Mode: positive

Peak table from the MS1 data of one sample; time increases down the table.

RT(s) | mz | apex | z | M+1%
534 | 144.989 | 6.1e0 | - | -
534 | 101.511 | 5.1e0 | - | -
535 | 113.019 | 1.2e1 | - | -
535 | 127.972 | 7.1e0 | - | -
535 | 467.286 | 7.1e0 | - | -
535 | 262.867 | 4.1e0 | - | -
536 | 182.988 | 3.1e1 | - | -
536 | 102.038 | 5.1e0 | - | -
536 | 242.887 | 5.1e0 | - | -
538 | 155.004 | 3.6e1 | - | -
538 | 102.095 | 1.9e1 | - | -
538 | 183.994 | 9.0e0 | - | -
539 | 433.256 | 3.2e1 | - | -
539 | 159.974 | 9.1e0 | - | -
539 | 281.112 | 2.2e1 | - | -
539 | 369.184 | 1.8e1 | - | -
539 | 139.993 | 1.8e1 | - | -
539 | 155.978 | 5.1e0 | - | -
539 | 321.899 | 4.1e0 | - | -
540 | 111.524 | 1.2e1 | - | -
540 | 101.072 | 8.1e0 | - | -
540 | 114.978 | 7.1e0 | - | -
541 | 147.069 | 1.1e1 | - | -
541 | 476.271 | 8.1e0 | - | -
542 | 488.274 | 1.7e1 | - | -
542 | 247.009 | 7.1e0 | - | -
542 | 486.111 | 3.1e1 | - | -
542 | 102.093 | 2.0e1 | - | -
542 | 796.305 | 9.1e0 | - | -
542 | 468.230 | 5.1e0 | - | -
542 | 367.055 | 4.1e0 | - | -
543 | 100.011 | 9.1e0 | - | -
543 | 389.203 | 3.3e1 | - | -
544 | 184.990 | 1.6e1 | - | -
544 | 149.955 | 1.0e1 | - | -
544 | 112.525 | 5.1e0 | - | -
546 | 111.988 | 2.0e1 | - | -
546 | 267.134 | 4.3e1 | - | -
546 | 186.964 | 3.4e1 | - | -
546 | 435.256 | 4.1e0 | - | -
547 | 241.896 | 1.4e1 | - | -
547 | 130.971 | 3.6e1 | - | -
547 | 102.097 | 2.2e1 | - | -
548 | 100.019 | 6.1e0 | - | -
548 | 169.982 | 1.4e1 | - | -
548 | 141.000 | 1.1e1 | - | -
548 | 127.971 | 8.0e0 | - | -
548 | 126.960 | 6.1e0 | - | -
549 | 121.071 | 3.2e1 | - | -
549 | 389.202 | 2.4e1 | - | -
549 | 111.525 | 1.3e1 | - | -
549 | 145.930 | 7.1e0 | - | -
550 | 425.145 | 1.4e1 | - | -
550 | 114.972 | 9.1e0 | - | -
550 | 165.982 | 6.4e0 | - | -
550 | 130.975 | 3.2e1 | - | -
550 | 121.068 | 2.9e1 | - | -
550 | 281.111 | 1.5e1 | - | -
550 | 101.511 | 5.1e0 | - | -
551 | 419.233 | 2.5e1 | - | -
551 | 488.278 | 1.3e1 | - | -
551 | 323.036 | 5.1e0 | - | -
551 | 115.970 | 1.8e1 | - | -
552 | 147.069 | 7.1e0 | - | -
553 | 169.986 | 1.2e1 | - | -
553 | 112.524 | 1.0e1 | - | -
553 | 790.394 | 8.1e0 | - | -
554 | 106.077 | 6.1e0 | - | -
554 | 110.523 | 5.9e0 | - | -
554 | 182.986 | 3.4e1 | - | -
554 | 303.905 | 6.1e0 | - | -
554 | 107.077 | 4.1e0 | - | -
555 | 281.111 | 1.5e1 | - | -
556 | 155.005 | 3.0e1 | - | -
557 | 130.971 | 3.0e1 | - | -
558 | 139.988 | 2.1e1 | - | -
558 | 107.077 | 4.1e0 | - | -
558 | 102.134 | 8.7e0 | - | -
559 | 184.993 | 1.8e1 | - | -
560 | 111.523 | 1.7e1 | - | -
560 | 243.888 | 7.8e0 | - | -
560 | 107.072 | 4.1e0 | - | -
560 | 186.967 | 3.3e1 | - | -
560 | 156.994 | 7.1e0 | - | -
564 | 100.012 | 1.1e1 | - | -
565 | 155.001 | 3.3e1 | - | -
565 | 293.230 | 5.1e0 | - | -
565 | 128.956 | 3.5e1 | - | -
566 | 102.094 | 2.0e1 | - | -
566 | 115.970 | 2.0e1 | - | -
566 | 418.222 | 7.1e0 | - | -
566 | 201.013 | 3.0e1 | - | -
566 | 143.964 | 1.6e1 | - | -
566 | 101.509 | 5.1e0 | - | -
567 | 111.523 | 1.8e1 | - | -
567 | 114.979 | 6.1e0 | - | -
567 | 140.998 | 1.0e1 | - | -
568 | 114.019 | 4.1e0 | - | -
568 | 329.012 | 4.1e0 | - | -
569 | 128.959 | 3.4e1 | - | -
569 | 156.005 | 6.1e0 | - | -
569 | 276.203 | 4.1e0 | - | -
570 | 112.523 | 1.0e1 | - | -
570 | 236.946 | 6.1e0 | - | -
570 | 101.013 | 5.1e0 | - | -
571 | 117.960 | 1.4e1 | - | -
571 | 101.073 | 6.0e0 | - | -
571 | 109.029 | 4.1e0 | - | -
571 | 275.203 | 1.3e1 | - | -
571 | 158.008 | 1.1e1 | - | -
572 | 165.989 | 6.1e0 | - | -
572 | 130.011 | 5.1e0 | - | -
573 | 139.990 | 3.1e1 | - | -
573 | 186.960 | 3.0e1 | - | -
573 | 258.897 | 9.1e0 | - | -
574 | 103.963 | 4.1e0 | - | -
574 | 109.029 | 4.1e0 | - | -
575 | 184.994 | 1.4e1 | - | -
575 | 100.012 | 6.1e0 | - | -
576 | 171.157 | 6.1e0 | - | -
577 | 110.022 | 3.0e1 | - | -
577 | 115.972 | 2.0e1 | - | -
577 | 159.969 | 9.6e0 | - | -
577 | 186.970 | 3.6e1 | - | -
578 | 350.259 | 5.1e0 | - | -
579 | 113.020 | 9.1e0 | - | -
579 | 102.511 | 4.1e0 | - | -
579 | 154.000 | 4.1e0 | - | -
579 | 169.981 | 1.3e1 | - | -
579 | 183.996 | 6.1e0 | - | -
580 | 130.973 | 3.5e1 | - | -
581 | 139.991 | 2.0e1 | - | -
581 | 102.096 | 1.8e1 | - | -
581 | 110.522 | 7.1e0 | - | -
581 | 101.510 | 5.1e0 | - | -
581 | 102.037 | 5.1e0 | - | -
581 | 262.873 | 5.1e0 | - | -
582 | 145.931 | 8.7e0 | - | -
582 | 417.249 | 5.1e0 | - | -
583 | 184.989 | 2.1e1 | - | -
584 | 293.213 | 7.1e0 | - | -
585 | 201.014 | 2.6e1 | - | -
585 | 169.988 | 1.3e1 | - | -
587 | 126.964 | 6.1e0 | - | -
587 | 100.512 | 3.1e1 | - | -
587 | 130.970 | 2.9e1 | - | -
587 | 102.130 | 7.1e0 | - | -
588 | 114.975 | 6.7e0 | - | -
588 | 185.996 | 7.1e0 | - | -
588 | 107.078 | 5.1e0 | - | -
589 | 143.970 | 1.6e1 | - | -
589 | 141.000 | 1.4e1 | - | -
589 | 101.514 | 5.1e0 | - | -
590 | 124.965 | 5.2e0 | - | -
590 | 102.031 | 5.1e0 | - | -
590 | 110.022 | 3.4e1 | - | -
590 | 186.964 | 3.2e1 | - | -
591 | 142.966 | 9.2e0 | - | -
591 | 155.002 | 3.1e1 | - | -
592 | 143.974 | 2.1e1 | - | -
592 | 128.958 | 3.9e1 | - | -
592 | 130.974 | 2.9e1 | - | -
592 | 182.996 | 2.8e1 | - | -
593 | 110.522 | 6.1e0 | - | -
594 | 111.986 | 1.8e1 | - | -
594 | 112.960 | 1.1e1 | - | -
595 | 201.019 | 2.3e1 | - | -
595 | 100.011 | 9.1e0 | - | -
595 | 130.009 | 5.4e0 | - | -
595 | 112.519 | 9.1e0 | - | -
595 | 159.971 | 8.1e0 | - | -
595 | 101.505 | 4.1e0 | - | -
596 | 157.996 | 8.6e0 | - | -
596 | 147.968 | 6.1e0 | - | -
596 | 145.963 | 6.1e0 | - | -
596 | 102.136 | 6.1e0 | - | -
597 | 111.524 | 2.2e1 | - | -
597 | 184.984 | 1.7e1 | - | -
597 | 113.020 | 1.0e1 | - | -
598 | 137.990 | 1.0e1 | - | -
598 | 172.003 | 9.1e0 | - | -
598 | 130.972 | 2.9e1 | - | -
598 | 182.992 | 2.8e1 | - | -
598 | 126.968 | 6.1e0 | - | -
598 | 101.072 | 6.1e0 | - | -
599 | 446.260 | 1.4e1 | - | -
599 | 102.093 | 1.4e1 | - | -
599 | 145.957 | 7.1e0 | - | -
600 | 163.997 | 5.1e0 | - | -
601 | 143.968 | 1.8e1 | - | -
601 | 111.977 | 1.8e1 | - | -
601 | 101.009 | 6.1e0 | - | -
602 | 135.117 | 5.1e0 | - | -
602 | 149.959 | 5.1e0 | - | -
602 | 157.001 | 6.1e0 | - | -
603 | 102.131 | 5.1e0 | - | -
603 | 191.188 | 5.1e0 | - | -
603 | 460.289 | 1.5e1 | - | -
604 | 140.956 | 5.1e0 | - | -
605 | 111.527 | 2.0e1 | - | -
